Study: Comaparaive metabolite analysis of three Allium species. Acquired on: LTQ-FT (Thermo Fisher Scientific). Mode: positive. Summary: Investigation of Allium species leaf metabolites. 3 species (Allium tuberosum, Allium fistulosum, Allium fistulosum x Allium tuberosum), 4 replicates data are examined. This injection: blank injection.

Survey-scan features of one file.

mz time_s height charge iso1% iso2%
232.980 556 3.8e4 - - -
612.166 558 1.1e4 - - -
628.210 558 8.3e3 - - -
232.977 558 6.5e3 - - -
241.074 558 6.0e3 - - -
555.182 558 5.2e3 - - -
407.138 560 1.0e4 - - -
539.145 562 1.2e4 - - -
610.303 562 8.3e3 - - -
378.044 562 5.2e3 - - -
613.164 564 1.1e4 - - -
537.140 565 8.2e3 - - -
382.029 565 6.4e3 - - -
227.983 567 3.0e4 - - -
434.169 569 9.4e3 - - -
480.163 569 6.0e3 - - -
195.088 571 2.8e4 - - -
685.186 572 6.7e3 - - -
224.012 574 2.8e4 - - -
267.236 574 1.1e4 - - -
250.209 574 7.8e3 - - -
227.975 576 2.2e4 - - -
610.261 576 9.0e3 - - -
391.108 578 6.8e3 - - -
628.163 578 6.1e3 - - -
249.206 579 3.6e4 - - -
287.221 579 9.9e3 - - -
578.311 579 5.6e3 - - -
266.232 581 4.2e4 - - -
556.172 581 2.0e4 - - -
558.919 581 1.2e4 - - -
1101.660 581 6.1e3 - - -
245.045 583 8.0e3 - - -
204.967 585 1.3e4 - - -
195.084 587 4.3e3 - - -
380.023 588 6.6e3 - - -
292.017 590 1.2e4 - - -
224.012 592 2.1e4 - - -
236.164 594 1.8e4 - - -
279.004 595 9.5e3 - - -
463.138 595 6.1e3 - - -
558.585 597 1.1e4 - - -
195.088 599 2.8e4 - - -
818.912 599 1.0e4 - - -
304.248 606 1.5e4 - - -
224.011 606 1.4e4 - - -
538.148 608 1.6e4 - - -
1120.726 608 1.0e4 - - -
376.045 608 8.5e3 - - -
287.222 610 1.1e4 - - -
625.274 610 6.1e3 - - -
609.309 610 5.8e3 - - -
227.975 611 2.8e4 - - -
232.980 613 3.9e4 - - -
555.181 613 6.8e3 - - -
445.120 613 5.9e3 - - -
198.185 615 1.4e4 - - -
463.136 615 8.2e3 - - -
537.157 615 6.0e3 - - -
607.265 615 4.5e3 - - -
224.186 617 1.6e4 - - -
630.190 618 1.3e4 - - -
376.032 618 8.1e3 - - -
292.017 618 7.3e3 - - -
1147.755 620 1.0e4 - - -
613.164 620 8.9e3 - - -
434.170 620 8.7e3 - - -
232.981 622 3.1e4 - - -
315.093 622 1.8e4 - - -
274.010 622 9.2e3 - - -
588.926 622 8.6e3 - - -
1495.667 624 9.9e3 - - -
275.010 624 9.5e3 - - -
811.434 626 8.3e3 - - -
278.985 627 2.3e4 - - -
294.264 627 2.0e4 - - -
558.919 627 1.2e4 - - -
324.207 627 1.1e4 - - -
228.990 627 9.9e3 - - -
377.045 627 5.2e3 - - -
266.232 629 4.1e4 - - -
249.206 629 3.6e4 - - -
306.999 629 3.2e4 - - -
182.985 629 1.6e4 - - -
320.030 629 9.6e3 - - -
279.004 631 8.5e3 - - -
625.273 633 9.1e3 - - -
685.185 633 7.9e3 - - -
241.074 634 7.4e3 - - -
224.012 636 3.6e4 - - -
540.946 636 1.6e4 - - -
275.006 636 9.2e3 - - -
380.036 636 5.7e3 - - -
278.986 640 1.9e4 - - -
227.984 640 6.4e3 - - -
610.303 640 5.7e3 - - -
199.988 643 1.4e4 - - -
610.261 643 1.1e4 - - -
304.248 643 1.1e4 - - -
325.009 643 9.6e3 - - -
224.012 645 3.4e4 - - -
266.232 647 3.8e4 - - -
275.010 647 1.6e4 - - -
260.975 647 6.4e3 - - -
537.157 647 6.1e3 - - -
227.983 652 3.5e4 - - -
279.159 652 1.4e4 - - -
610.294 652 1.2e4 - - -
480.164 652 7.0e3 - - -
272.011 654 1.2e4 - - -
204.967 654 8.4e3 - - -
555.181 654 7.1e3 - - -
266.233 657 3.8e4 - - -
278.985 657 3.6e4 - - -
224.186 657 2.4e4 - - -
228.990 657 1.8e4 - - -
207.159 657 1.1e4 - - -
407.138 657 9.2e3 - - -
625.275 657 9.1e3 - - -
232.980 661 4.0e4 - - -
287.221 661 1.2e4 - - -
376.045 661 6.1e3 - - -
278.988 661 5.8e3 - - -
268.061 663 1.9e4 - - -
812.417 663 1.3e4 - - -
482.153 663 1.2e4 - - -
267.236 666 1.0e4 - - -
811.938 668 7.6e3 - - -
236.184 672 2.7e4 - - -
1103.699 672 1.3e4 - - -
1495.652 672 1.0e4 - - -
195.088 673 2.9e4 - - -
380.023 673 6.0e3 - - -
480.122 673 5.4e3 - - -
198.185 675 1.2e4 - - -
811.434 675 1.0e4 - - -
195.088 677 2.4e4 - - -
195.084 677 4.1e3 - - -
224.012 678 3.1e4 - - -
465.127 678 1.2e4 - - -
204.967 678 9.8e3 - - -
227.983 680 3.6e4 - - -
232.980 680 3.4e4 - - -
613.164 680 9.6e3 - - -
248.995 680 6.8e3 - - -
810.688 680 4.4e3 - - -
540.611 682 2.0e4 - - -
609.311 682 7.0e3 - - -
469.353 684 4.2e4 - - -
685.187 684 6.1e3 - - -
481.161 684 5.6e3 - - -
558.585 685 1.3e4 - - -
275.006 685 8.9e3 - - -
287.221 685 7.2e3 - - -
376.032 685 7.1e3 - - -
297.014 687 1.9e4 - - -
207.159 687 6.8e3 - - -
306.998 691 2.1e4 - - -
304.891 691 9.6e3 - - -
610.294 693 1.4e4 - - -
558.919 693 8.2e3 - - -
232.980 694 3.6e4 - - -
392.287 696 6.2e3 - - -
380.037 698 4.4e3 - - -
378.029 700 7.5e3 - - -
249.206 702 3.3e4 - - -
306.999 702 2.5e4 - - -
275.006 702 9.6e3 - - -
1118.682 702 5.9e3 - - -
434.169 704 7.8e3 - - -
297.014 706 2.4e4 - - -
1120.726 706 1.2e4 - - -
558.584 706 9.0e3 - - -
293.037 709 8.8e3 - - -
391.284 711 3.0e4 - - -
818.412 711 1.1e4 - - -
610.260 711 1.0e4 - - -
540.183 711 8.8e3 - - -
304.248 711 7.9e3 - - -
236.164 713 1.7e4 - - -
267.236 713 1.1e4 - - -
232.981 715 3.0e4 - - -
199.988 715 1.5e4 - - -
610.302 715 6.6e3 - - -
235.177 717 1.3e4 - - -
613.164 717 9.9e3 - - -
582.206 718 2.1e4 - - -
249.207 718 1.9e4 - - -
278.985 722 4.8e4 - - -
224.012 722 4.4e4 - - -
389.111 722 2.0e4 - - -
182.985 724 1.4e4 - - -
539.145 724 8.8e3 - - -
195.088 726 2.0e4 - - -
227.983 728 4.3e4 - - -
275.010 728 1.9e4 - - -
811.435 728 7.7e3 - - -
250.990 729 5.0e4 - - -
306.999 729 3.5e4 - - -
292.017 729 1.3e4 - - -
275.006 729 1.1e4 - - -
325.009 729 7.1e3 - - -
224.012 731 4.8e4 - - -
227.979 731 8.0e3 - - -
272.011 733 1.8e4 - - -
1495.666 733 1.1e4 - - -
376.045 733 6.7e3 - - -
142.097 735 1.2e4 - - -
1103.699 735 1.2e4 - - -
276.003 735 1.1e4 - - -
267.235 737 9.9e3 - - -
232.980 739 3.6e4 - - -
199.988 739 1.3e4 - - -
235.183 741 1.4e4 - - -
143.118 741 9.7e3 - - -
224.012 742 4.7e4 - - -
278.985 742 4.5e4 - - -
195.087 742 2.9e4 - - -
228.990 742 2.9e4 - - -
294.264 742 2.2e4 - - -
810.894 742 2.1e4 - - -
227.983 744 4.7e4 - - -
198.185 744 1.1e4 - - -
702.212 744 1.0e4 - - -
380.036 746 5.1e3 - - -
812.416 748 1.0e4 - - -
250.991 750 4.0e4 - - -
320.030 750 1.3e4 - - -
540.182 750 1.3e4 - - -
612.166 750 1.2e4 - - -
472.150 750 1.1e4 - - -
681.589 752 1.2e4 - - -
1495.657 754 1.3e4 - - -
628.214 754 1.0e4 - - -
1147.752 756 1.5e4 - - -
198.185 757 1.3e4 - - -
267.236 757 9.9e3 - - -
324.207 757 9.1e3 - - -
293.037 757 8.0e3 - - -
656.224 759 1.5e4 - - -
512.151 759 1.4e4 - - -
227.983 761 4.6e4 - - -
249.206 761 3.1e4 - - -
195.088 761 2.7e4 - - -
182.985 761 1.1e4 - - -
279.004 761 7.5e3 - - -
232.980 763 3.3e4 - - -
578.310 763 9.9e3 - - -
610.260 763 9.6e3 - - -
252.217 763 6.3e3 - - -
539.145 765 1.4e4 - - -
275.005 765 1.0e4 - - -
810.446 765 9.2e3 - - -
810.430 767 2.0e4 - - -
610.293 769 1.2e4 - - -
628.218 769 8.9e3 - - -
306.999 773 4.5e4 - - -
297.014 773 2.1e4 - - -
320.030 773 1.8e4 - - -
380.023 773 7.3e3 - - -
555.174 775 1.6e4 - - -
268.061 777 2.3e4 - - -
142.097 777 2.0e4 - - -
583.205 777 9.3e3 - - -
302.020 777 8.4e3 - - -
207.159 782 6.6e3 - - -
227.983 784 3.9e4 - - -
811.435 784 9.0e3 - - -
610.261 784 7.5e3 - - -
278.985 786 2.7e4 - - -
1495.676 786 1.3e4 - - -
276.003 786 1.1e4 - - -
272.011 788 2.0e4 - - -
275.006 788 1.1e4 - - -
266.232 790 4.6e4 - - -
275.010 790 2.3e4 - - -
810.948 790 8.9e3 - - -
195.088 801 2.7e4 - - -
142.097 803 2.2e4 - - -
325.009 805 9.9e3 - - -
236.114 805 9.4e3 - - -
1147.747 805 9.2e3 - - -
268.061 807 2.4e4 - - -
274.004 807 2.1e4 - - -
241.074 807 1.3e4 - - -
613.164 807 9.6e3 - - -
227.979 807 6.1e3 - - -
227.983 809 4.2e4 - - -
810.446 809 9.9e3 - - -
292.017 809 8.7e3 - - -
378.042 809 7.0e3 - - -
142.097 811 2.3e4 - - -
818.410 815 1.2e4 - - -
302.020 815 1.1e4 - - -
142.097 816 2.6e4 - - -
199.988 816 1.3e4 - - -
324.069 816 9.9e3 - - -
609.235 816 7.2e3 - - -
272.011 820 1.9e4 - - -
198.185 820 1.5e4 - - -
207.159 820 9.8e3 - - -
250.990 822 3.0e4 - - -
612.165 822 1.2e4 - - -
464.129 822 1.0e4 - - -
266.232 824 4.0e4 1 26 -
274.001 824 1.7e4 - - -
223.015 824 1.2e4 - - -
224.008 824 6.8e3 - - -
274.009 826 2.0e4 - - -
275.010 826 1.8e4 - - -
381.035 826 1.6e4 - - -
508.188 827 1.4e4 - - -
182.985 827 1.3e4 - - -
482.153 829 8.1e3 - - -
266.233 831 3.3e4 - - -
195.087 831 2.0e4 - - -
199.988 833 9.9e3 - - -
353.022 835 1.1e4 - - -
541.280 836 8.3e3 - - -
241.074 838 3.2e4 - - -
278.985 838 2.0e4 - - -
1495.665 838 1.3e4 - - -
274.010 838 7.5e3 - - -
324.069 840 1.1e4 - - -
306.993 840 7.4e3 - - -
236.164 842 1.6e4 - - -
236.184 843 2.5e4 - - -
224.185 843 2.2e4 - - -
470.356 843 1.6e4 - - -
324.207 843 1.1e4 - - -
195.087 845 2.8e4 - - -
1147.753 845 1.6e4 - - -
182.985 847 9.0e3 - - -
227.983 849 4.4e4 - - -
223.015 849 1.3e4 - - -
1103.698 850 1.6e4 - - -
275.006 852 1.3e4 - - -
812.417 854 1.4e4 - - -
555.174 856 1.8e4 - - -
207.159 858 7.5e3 - - -
195.089 858 5.2e3 - - -
227.983 860 4.6e4 - - -
195.087 860 2.4e4 - - -
481.156 860 1.0e4 - - -
612.165 860 9.9e3 - - -
376.045 860 5.8e3 - - -
630.190 861 1.6e4 - - -
236.164 863 1.6e4 - - -
198.185 863 1.4e4 - - -
199.988 865 1.7e4 - - -
143.118 865 6.8e3 - - -
539.145 867 1.3e4 - - -
1120.724 867 1.3e4 - - -
376.032 867 1.0e4 - - -
276.003 867 8.5e3 - - -
810.890 869 1.5e4 - - -
142.097 870 3.4e4 - - -
1103.697 872 8.0e3 - - -
378.029 872 7.4e3 - - -
610.212 872 7.3e3 - - -
266.233 874 3.6e4 - - -
190.071 876 1.5e4 - - -
236.114 876 9.2e3 - - -
380.023 876 7.9e3 - - -
266.232 877 4.9e4 - - -
463.130 877 3.5e4 - - -
249.206 877 3.4e4 - - -
278.985 877 2.6e4 - - -
294.264 877 2.2e4 - - -
279.159 877 1.1e4 - - -
305.003 877 1.0e4 - - -
224.186 879 2.1e4 - - -
224.008 879 1.0e4 - - -
307.998 881 2.3e4 - - -
282.100 883 2.9e4 - - -
810.430 883 2.2e4 - - -
432.020 883 2.1e4 - - -
324.069 883 1.7e4 - - -
353.022 883 1.5e4 - - -
357.061 883 1.4e4 - - -
427.041 885 2.9e4 - - -
223.064 885 2.1e4 - - -
242.074 885 1.8e4 - - -
460.033 886 2.8e4 - - -
223.015 886 1.0e4 - - -
315.093 888 5.0e4 - - -
142.097 888 3.2e4 - - -
381.017 888 2.3e4 - - -
389.111 888 1.5e4 - - -
810.949 888 9.2e3 - - -
332.119 888 8.4e3 - - -
406.138 891 1.6e4 - - -
324.206 891 1.2e4 - - -
316.092 891 1.0e4 - - -
241.070 891 7.0e3 - - -
1103.698 893 1.1e4 - - -
376.032 893 9.7e3 - - -
142.097 895 4.6e4 - - -
249.206 897 3.2e4 - - -
470.356 897 2.0e4 - - -
